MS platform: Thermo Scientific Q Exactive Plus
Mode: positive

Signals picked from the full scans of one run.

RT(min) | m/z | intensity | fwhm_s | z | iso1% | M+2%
12.68 | 473.1435 | 1.4e6 | 3 | - | - | -
12.68 | 372.3104 | 5.9e5 | 3 | - | - | -
12.70 | 282.2788 | 1.7e6 | 2 | - | - | -
12.70 | 482.3314 | 5.9e5 | 5 | - | - | -
12.71 | 119.0832 | 1.7e6 | 5 | - | - | -
12.71 | 599.4353 | 1.3e6 | 5 | 1 | 32 | -
12.71 | 714.4922 | 1.1e6 | 3 | 1 | 43 | -
12.71 | 132.1018 | 7.1e5 | 111 | - | - | -
12.71 | 939.4346 | 6.3e5 | 3 | 2 | 86 | -
12.71 | 961.4488 | 5.2e5 | 2 | 2 | 99 | -
12.72 | 700.4767 | 3.4e6 | 3 | 1 | 51 | -
12.72 | 397.2002 | 3.3e6 | 3 | 1 | 24 | -
12.72 | 295.1172 | 2.1e6 | 3 | - | - | -
12.72 | 94.1589 | 2.0e6 | 2 | - | - | -
12.72 | 460.2687 | 1.8e6 | 5 | 1 | 26 | -
12.72 | 107.0852 | 1.8e6 | 3 | - | - | -
12.72 | 84.0809 | 1.6e6 | 121 | - | - | -
12.72 | 119.0871 | 1.6e6 | 5 | - | - | -
12.72 | 165.0756 | 1.6e6 | 2 | - | - | -
12.72 | 458.2530 | 1.4e6 | 2 | - | - | -
12.72 | 91.0539 | 1.4e6 | 4 | - | - | -
12.72 | 511.3464 | 1.4e6 | 5 | 1 | 29 | -
12.72 | 133.0645 | 1.2e6 | 2 | - | - | -
12.72 | 321.2057 | 1.1e6 | 3 | - | - | -
12.72 | 94.5981 | 9.7e5 | 3 | - | - | -
12.72 | 235.0687 | 9.6e5 | 3 | - | - | -
12.72 | 272.2945 | 8.3e5 | 7 | - | - | -
12.72 | 165.0908 | 8.0e5 | 4 | - | - | -
12.72 | 256.2268 | 7.5e5 | 6 | - | - | -
12.72 | 917.4228 | 7.5e5 | 2 | 2 | 76 | -
12.72 | 522.3544 | 7.1e5 | 3 | 2 | 45 | -
12.72 | 542.3527 | 7.0e5 | 4 | - | - | -
12.72 | 895.4099 | 6.8e5 | 4 | 2 | 111 | -
12.72 | 544.3681 | 6.5e5 | 3 | - | - | -
12.72 | 566.3809 | 6.4e5 | 3 | - | - | -
12.72 | 621.4172 | 5.6e5 | 9 | 1 | 48 | -
12.72 | 119.0818 | 4.9e5 | 3 | - | - | -
12.72 | 105.0696 | 4.8e5 | 5 | - | - | -
12.72 | 255.5820 | 4.6e5 | 5 | - | - | -
12.72 | 103.8009 | 4.6e5 | 3 | - | - | -
12.72 | 865.3022 | 4.5e5 | 3 | - | - | -
12.74 | 429.1172 | 3.4e6 | 3 | 1 | 29 | -
12.74 | 446.1437 | 3.1e6 | 4 | 1 | 26 | -
12.74 | 453.1664 | 1.0e6 | 6 | 1 | 34 | -
12.74 | 384.3101 | 8.1e5 | 3 | - | - | -
12.74 | 347.2211 | 7.2e5 | 2 | - | - | -
12.74 | 873.3970 | 6.5e5 | 4 | 2 | 93 | -
12.74 | 451.0994 | 5.5e5 | 6 | - | - | -
12.74 | 533.3280 | 5.2e5 | 6 | 1 | 42 | -
12.74 | 97.4246 | 4.9e5 | 5 | - | - | -
12.74 | 500.3421 | 4.8e5 | 4 | 2 | 43 | -
12.75 | 279.2315 | 2.5e6 | 3 | - | - | -
12.75 | 751.4373 | 1.2e6 | 3 | 1 | 43 | -
12.75 | 851.8857 | 7.4e5 | 3 | - | - | -
12.75 | 829.3706 | 7.1e5 | 5 | 2 | 80 | -
12.75 | 446.2527 | 6.0e5 | 6 | 1 | 25 | -
12.75 | 556.3682 | 5.5e5 | 5 | - | - | -
12.75 | 456.3161 | 5.0e5 | 5 | - | - | -
12.75 | 867.3692 | 4.8e5 | 5 | - | - | -
12.76 | 440.2851 | 1.6e6 | 5 | 1 | 19 | -
12.76 | 468.2794 | 8.1e5 | 4 | - | - | -
12.76 | 785.3447 | 7.5e5 | 4 | 2 | 68 | -
12.76 | 807.3584 | 6.7e5 | 5 | 2 | 74 | -
12.76 | 183.0802 | 5.6e5 | 3 | - | - | -
12.77 | 417.3355 | 3.1e6 | 3 | 1 | 28 | -
12.77 | 171.1490 | 1.1e6 | 178 | - | - | -
12.77 | 399.3251 | 1.1e6 | 3 | 1 | 36 | -
12.77 | 389.2678 | 6.2e5 | 2 | - | - | -
12.77 | 763.3311 | 5.5e5 | 6 | 2 | 81 | -
12.77 | 362.2716 | 4.8e5 | 2 | - | - | -
12.79 | 92.0367 | 2.0e6 | 57 | - | - | -
12.79 | 760.1855 | 6.2e5 | 2 | - | - | -
12.79 | 741.3182 | 5.9e5 | 4 | 2 | 78 | -
12.79 | 466.3516 | 4.8e5 | 3 | - | - | -
12.80 | 297.2421 | 4.0e6 | 3 | 1 | 16 | -
12.80 | 315.2526 | 2.9e6 | 3 | - | - | -
12.80 | 409.3419 | 1.9e6 | 2 | 1 | 22 | -
12.80 | 337.2344 | 1.1e6 | 3 | 1 | 22 | -
12.80 | 332.2789 | 1.0e6 | 3 | - | - | -
12.81 | 302.3051 | 3.9e6 | 3 | 1 | 19 | 23
12.81 | 588.4125 | 4.5e5 | 5 | 2 | 61 | -
12.83 | 286.3102 | 1.0e6 | 5 | - | - | -
12.83 | 566.3996 | 6.0e5 | 4 | 2 | 57 | -
12.84 | 804.2121 | 6.1e5 | 2 | - | - | -
12.84 | 787.1849 | 4.8e5 | 2 | - | - | -
12.85 | 542.3887 | 2.3e6 | 5 | 1 | 28 | 26
12.85 | 851.3961 | 2.1e6 | 3 | 1 | 55 | 17
12.85 | 846.4405 | 1.9e6 | 3 | 1 | 59 | -
12.85 | 522.3732 | 7.5e5 | 5 | 2 | 59 | -
12.85 | 442.3520 | 5.3e5 | 3 | 1 | 31 | -
12.87 | 614.4463 | 9.9e5 | 6 | 1 | 32 | -
12.87 | 500.3602 | 8.6e5 | 5 | 2 | 53 | -
12.87 | 355.2627 | 7.3e5 | 3 | - | - | -
12.87 | 421.2943 | 4.8e5 | 3 | - | - | -
12.88 | 440.2763 | 3.5e6 | 4 | 1 | 21 | -
12.88 | 454.3003 | 2.8e6 | 5 | 1 | 26 | -
12.88 | 386.3258 | 1.6e6 | 3 | 1 | 24 | -
12.88 | 478.3470 | 8.6e5 | 5 | 2 | 48 | -
12.88 | 456.3340 | 7.2e5 | 6 | 2 | 49 | -
12.88 | 498.2876 | 6.0e5 | 4 | - | - | -
